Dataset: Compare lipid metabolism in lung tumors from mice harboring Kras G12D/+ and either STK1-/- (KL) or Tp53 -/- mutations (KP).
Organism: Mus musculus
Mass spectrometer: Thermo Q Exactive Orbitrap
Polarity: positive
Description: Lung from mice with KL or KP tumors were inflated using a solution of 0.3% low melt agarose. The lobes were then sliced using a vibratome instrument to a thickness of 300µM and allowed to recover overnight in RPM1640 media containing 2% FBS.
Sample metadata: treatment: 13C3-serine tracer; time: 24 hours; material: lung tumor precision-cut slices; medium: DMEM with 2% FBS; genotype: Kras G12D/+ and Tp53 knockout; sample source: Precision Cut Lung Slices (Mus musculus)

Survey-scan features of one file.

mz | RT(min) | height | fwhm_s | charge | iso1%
530.427 | 6.99 | 9.0e5 | 5 | 1 | 30
310.310 | 6.99 | 7.6e5 | 10 | 1 | 21
332.320 | 7.00 | 1.8e6 | 6 | 1 | 22
406.307 | 7.00 | 1.1e6 | 9 | 1 | 28
261.242 | 7.00 | 1.1e6 | 5 | 1 | 16
493.361 | 7.00 | 1.0e6 | 5 | 1 | 25
504.334 | 7.01 | 4.5e6 | 5 | 1 | 25
486.323 | 7.01 | 4.4e6 | 5 | 1 | 23
468.313 | 7.01 | 1.4e6 | 5 | 1 | 30
590.321 | 7.02 | 2.9e6 | 5 | 1 | 32
526.315 | 7.02 | 1.9e6 | 5 | 1 | 23
558.295 | 7.02 | 6.0e5 | 5 | 1 | 24
566.321 | 7.03 | 5.2e6 | 5 | 1 | 31
272.258 | 7.04 | 6.0e5 | 5 | 1 | 14
427.364 | 7.06 | 3.6e6 | 9 | 1 | 21
406.271 | 7.06 | 7.1e5 | 7 | 1 | 23
468.389 | 7.08 | 2.2e6 | 5 | 1 | 26
333.278 | 7.09 | 1.5e6 | 10 | - | -
341.304 | 7.10 | 1.6e6 | 6 | 1 | 26
548.274 | 7.10 | 1.6e6 | 6 | 1 | 29
351.289 | 7.10 | 1.2e6 | 8 | 1 | 25
474.357 | 7.10 | 7.4e5 | 6 | 1 | 26
601.334 | 7.10 | 5.8e5 | 6 | 1 | 32
422.323 | 7.11 | 4.7e6 | 6 | 1 | 26
524.274 | 7.11 | 2.9e6 | 7 | - | -
500.274 | 7.11 | 9.0e5 | 7 | 1 | 27
570.355 | 7.11 | 6.5e5 | 6 | 1 | 33
525.278 | 7.13 | 8.1e5 | 7 | - | -
478.329 | 7.13 | 5.6e5 | 6 | 1 | 30
555.387 | 7.13 | 5.5e5 | 5 | 1 | 23
534.295 | 7.14 | 1.2e6 | 7 | 1 | 26
508.339 | 7.17 | 7.3e5 | 8 | 1 | 29
424.363 | 7.17 | 2.6e6 | 5 | 1 | 22
307.333 | 7.18 | 3.2e6 | 10 | 1 | 23
289.323 | 7.18 | 2.7e6 | 10 | - | -
326.305 | 7.18 | 2.5e6 | 22 | 1 | 23
546.355 | 7.19 | 1.3e6 | 6 | 1 | 28
450.357 | 7.20 | 1.9e6 | 6 | 1 | 26
528.308 | 7.20 | 7.1e5 | 5 | 1 | 41
438.394 | 7.21 | 7.8e5 | 5 | 1 | 23
282.279 | 7.22 | 5.9e6 | 8 | 1 | 20
322.271 | 7.22 | 8.5e5 | 6 | - | -
404.292 | 7.22 | 8.3e5 | 6 | 1 | 27
402.357 | 7.23 | 1.8e6 | 7 | 1 | 27
313.273 | 7.23 | 1.5e6 | 6 | 1 | 20
476.274 | 7.23 | 1.2e6 | 4 | 1 | 22
329.247 | 7.24 | 1.5e6 | 5 | 1 | 20
381.335 | 7.24 | 9.0e5 | 7 | - | -
373.211 | 7.24 | 6.8e5 | 5 | 1 | 25
367.203 | 7.24 | 6.4e5 | 5 | 1 | 23
384.347 | 7.24 | 5.4e5 | 5 | - | -
580.360 | 7.25 | 1.6e6 | 6 | 1 | 31
421.340 | 7.25 | 1.5e6 | 4 | 1 | 27
330.246 | 7.25 | 8.4e5 | 10 | 1 | 32
620.485 | 7.25 | 6.2e5 | 6 | 1 | 38
398.363 | 7.25 | 5.9e5 | 6 | - | -
258.279 | 7.26 | 1.3e6 | 7 | 1 | 16
296.294 | 7.26 | 7.0e5 | 5 | 1 | 24
594.376 | 7.27 | 3.2e6 | 5 | 1 | 31
380.336 | 7.27 | 1.7e6 | 5 | - | -
363.310 | 7.27 | 1.7e6 | 5 | 1 | 23
376.318 | 7.27 | 1.5e6 | 8 | 1 | 22
580.493 | 7.27 | 1.2e6 | 5 | 1 | 33
623.316 | 7.28 | 3.7e6 | 4 | 1 | 31
341.305 | 7.28 | 2.3e6 | 5 | 1 | 22
352.320 | 7.28 | 2.1e6 | 7 | 1 | 26
284.331 | 7.28 | 2.0e6 | 16 | - | -
570.355 | 7.28 | 1.8e6 | 5 | 1 | 33
413.384 | 7.28 | 7.6e5 | 5 | 1 | 23
504.307 | 7.28 | 6.2e5 | 5 | 1 | 32
403.320 | 7.30 | 9.0e5 | 5 | 1 | 28
555.387 | 7.31 | 2.0e6 | 8 | 1 | 28
444.368 | 7.34 | 4.7e6 | 10 | 1 | 24
478.329 | 7.35 | 1.5e6 | 3 | - | -
515.313 | 7.35 | 1.1e6 | 6 | 2 | 66
534.295 | 7.36 | 4.5e6 | 8 | - | -
404.315 | 7.36 | 1.6e6 | 5 | 1 | 24
322.274 | 7.37 | 2.1e6 | 5 | 1 | 24
529.323 | 7.37 | 1.6e6 | 8 | 1 | 25
327.229 | 7.37 | 1.0e6 | 7 | 1 | 33
370.331 | 7.38 | 1.3e6 | 6 | - | -
546.355 | 7.38 | 2.2e6 | 6 | 1 | 28
535.299 | 7.38 | 1.2e6 | 9 | 1 | 13
448.339 | 7.38 | 1.2e6 | 6 | 1 | 29
336.311 | 7.38 | 7.3e5 | 4 | 1 | 25
319.284 | 7.39 | 2.0e6 | 6 | 1 | 18
544.337 | 7.39 | 1.5e6 | 5 | - | -
583.503 | 7.39 | 6.8e5 | 8 | - | -
565.493 | 7.39 | 5.5e5 | 6 | 1 | 41
315.174 | 7.40 | 2.8e6 | 6 | 1 | 24
376.318 | 7.42 | 4.1e6 | 7 | 1 | 23
622.407 | 7.42 | 3.9e6 | 9 | 1 | 38
319.299 | 7.42 | 2.9e6 | 6 | 1 | 29
495.309 | 7.42 | 1.0e6 | 5 | - | -
342.300 | 7.42 | 7.5e5 | 8 | 1 | 21
513.318 | 7.43 | 1.1e6 | 5 | 1 | 29
475.297 | 7.44 | 2.3e6 | 5 | 1 | 25
413.384 | 7.44 | 1.9e6 | 5 | 1 | 26
436.282 | 7.44 | 1.2e6 | 5 | 1 | 28
304.312 | 7.44 | 1.0e6 | 10 | 1 | 19
492.324 | 7.44 | 9.2e5 | 5 | 1 | 31
285.242 | 7.45 | 1.1e6 | 7 | 1 | 19
476.274 | 7.45 | 4.5e6 | 7 | 1 | 22
309.349 | 7.45 | 3.5e6 | 12 | 1 | 22
302.305 | 7.45 | 1.9e6 | 10 | - | -
303.308 | 7.45 | 8.3e5 | 10 | - | -
303.253 | 7.45 | 6.4e5 | 5 | 1 | 21
504.344 | 7.46 | 5.6e5 | 5 | 1 | 25
674.483 | 7.47 | 5.4e5 | 6 | 1 | 37
480.308 | 7.48 | 4.8e6 | 5 | 1 | 25
326.305 | 7.49 | 3.8e6 | 5 | 1 | 19
308.294 | 7.49 | 3.2e6 | 5 | 1 | 22
409.331 | 7.49 | 2.0e6 | 5 | 1 | 27
504.308 | 7.49 | 1.3e6 | 6 | 1 | 29
348.287 | 7.49 | 9.1e5 | 5 | 1 | 20
575.380 | 7.50 | 9.2e5 | 17 | 1 | 30
360.362 | 7.51 | 3.0e6 | 11 | 1 | 29
500.373 | 7.51 | 2.2e6 | 5 | 1 | 36
275.258 | 7.51 | 1.4e6 | 5 | 1 | 17
473.323 | 7.52 | 9.1e5 | 5 | 1 | 30
343.284 | 7.52 | 6.6e5 | 5 | 1 | 19
324.326 | 7.53 | 2.1e6 | 5 | 1 | 23
433.331 | 7.53 | 1.4e6 | 5 | 1 | 34
335.294 | 7.56 | 6.2e6 | 6 | 1 | 24
462.297 | 7.56 | 9.8e5 | 5 | 1 | 19
430.331 | 7.56 | 6.3e5 | 6 | 1 | 33
725.616 | 7.57 | 4.4e6 | 5 | 1 | 43
482.405 | 7.57 | 6.3e5 | 6 | 1 | 27
390.276 | 7.58 | 1.7e6 | 7 | 1 | 23
713.616 | 7.58 | 5.9e5 | 5 | 1 | 54
544.337 | 7.59 | 5.1e6 | 7 | 1 | 26
362.302 | 7.59 | 2.0e6 | 5 | 1 | 22
476.373 | 7.59 | 1.7e6 | 6 | 1 | 30
286.310 | 7.59 | 1.1e6 | 12 | 1 | 21
515.387 | 7.60 | 3.9e6 | 6 | 1 | 27
399.369 | 7.60 | 7.6e5 | 6 | 1 | 30
399.325 | 7.61 | 1.4e6 | 6 | 1 | 29
435.346 | 7.61 | 1.4e6 | 5 | 1 | 27
477.393 | 7.61 | 5.6e5 | 9 | 1 | 34
417.336 | 7.62 | 4.0e6 | 6 | 1 | 29
458.332 | 7.62 | 6.9e5 | 8 | - | -
440.373 | 7.63 | 7.7e5 | 7 | 1 | 20
379.237 | 7.64 | 1.5e6 | 5 | 1 | 26
250.086 | 7.64 | 6.3e5 | 5 | 1 | 24
362.211 | 7.64 | 6.0e5 | 6 | 1 | 30
303.232 | 7.64 | 6.0e5 | 9 | - | -
255.232 | 7.65 | 6.2e5 | 6 | 1 | 16
579.509 | 7.65 | 2.8e6 | 8 | 1 | 37
656.568 | 7.65 | 7.1e5 | 9 | 1 | 39
357.347 | 7.65 | 5.7e5 | 7 | - | -
597.520 | 7.66 | 3.1e6 | 5 | 1 | 37
470.384 | 7.66 | 9.1e5 | 11 | 1 | 31
348.289 | 7.67 | 3.5e6 | 6 | 1 | 25
457.328 | 7.67 | 2.2e6 | 8 | - | -
438.378 | 7.67 | 6.3e5 | 5 | - | -
619.501 | 7.68 | 4.2e6 | 6 | 1 | 33
353.245 | 7.68 | 3.8e6 | 6 | 1 | 22
693.454 | 7.68 | 2.3e6 | 6 | 1 | 36
688.499 | 7.68 | 2.2e6 | 5 | 1 | 39
530.324 | 7.68 | 9.3e5 | 6 | 1 | 30
509.344 | 7.68 | 5.8e5 | 5 | - | -
502.290 | 7.69 | 3.5e6 | 6 | 1 | 24
587.355 | 7.69 | 6.3e5 | 5 | 1 | 26
548.371 | 7.69 | 6.3e5 | 5 | 1 | 30
403.305 | 7.70 | 5.9e6 | 5 | 1 | 23
650.439 | 7.70 | 4.8e6 | 13 | 1 | 36
704.447 | 7.70 | 2.6e6 | 5 | 1 | 36
532.337 | 7.70 | 6.4e5 | 4 | 1 | 32
360.352 | 7.70 | 5.6e5 | 7 | 1 | 29
473.340 | 7.71 | 2.2e6 | 5 | 1 | 21
376.318 | 7.71 | 1.1e6 | 7 | 1 | 21
462.353 | 7.71 | 6.5e5 | 4 | 1 | 27
261.088 | 7.71 | 6.0e5 | 6 | - | -
602.371 | 7.72 | 2.4e6 | 5 | 1 | 30
620.381 | 7.72 | 1.2e6 | 5 | 1 | 31
642.363 | 7.72 | 1.2e6 | 5 | 1 | 37
366.243 | 7.72 | 6.9e5 | 7 | 1 | 31
365.277 | 7.73 | 8.1e5 | 8 | - | -
390.297 | 7.73 | 6.5e5 | 7 | - | -
351.250 | 7.74 | 3.8e6 | 6 | 1 | 18
301.211 | 7.75 | 2.0e6 | 8 | 1 | 18
311.258 | 7.75 | 6.2e5 | 8 | 1 | 25
439.314 | 7.76 | 2.5e6 | 4 | 1 | 25
329.268 | 7.76 | 2.0e6 | 7 | 1 | 20
269.247 | 7.76 | 7.5e5 | 5 | 1 | 17
317.247 | 7.76 | 6.1e5 | 5 | 1 | 21
329.245 | 7.76 | 5.8e5 | 4 | - | -
385.292 | 7.77 | 1.7e6 | 4 | 1 | 20
572.371 | 7.77 | 1.4e6 | 5 | 1 | 27
363.310 | 7.78 | 1.0e6 | 4 | 1 | 21
378.297 | 7.79 | 1.2e6 | 5 | 1 | 21
628.499 | 7.79 | 6.2e5 | 5 | 1 | 35
356.315 | 7.80 | 4.3e6 | 5 | 1 | 24
545.361 | 7.80 | 1.7e6 | 8 | 1 | 26
410.293 | 7.80 | 6.3e5 | 5 | 1 | 21
389.268 | 7.81 | 1.0e6 | 6 | 1 | 19
518.300 | 7.81 | 8.2e5 | 6 | 1 | 26
504.342 | 7.82 | 5.4e6 | 6 | 1 | 25
454.277 | 7.82 | 4.3e6 | 12 | 1 | 22
514.380 | 7.82 | 1.3e6 | 5 | - | -
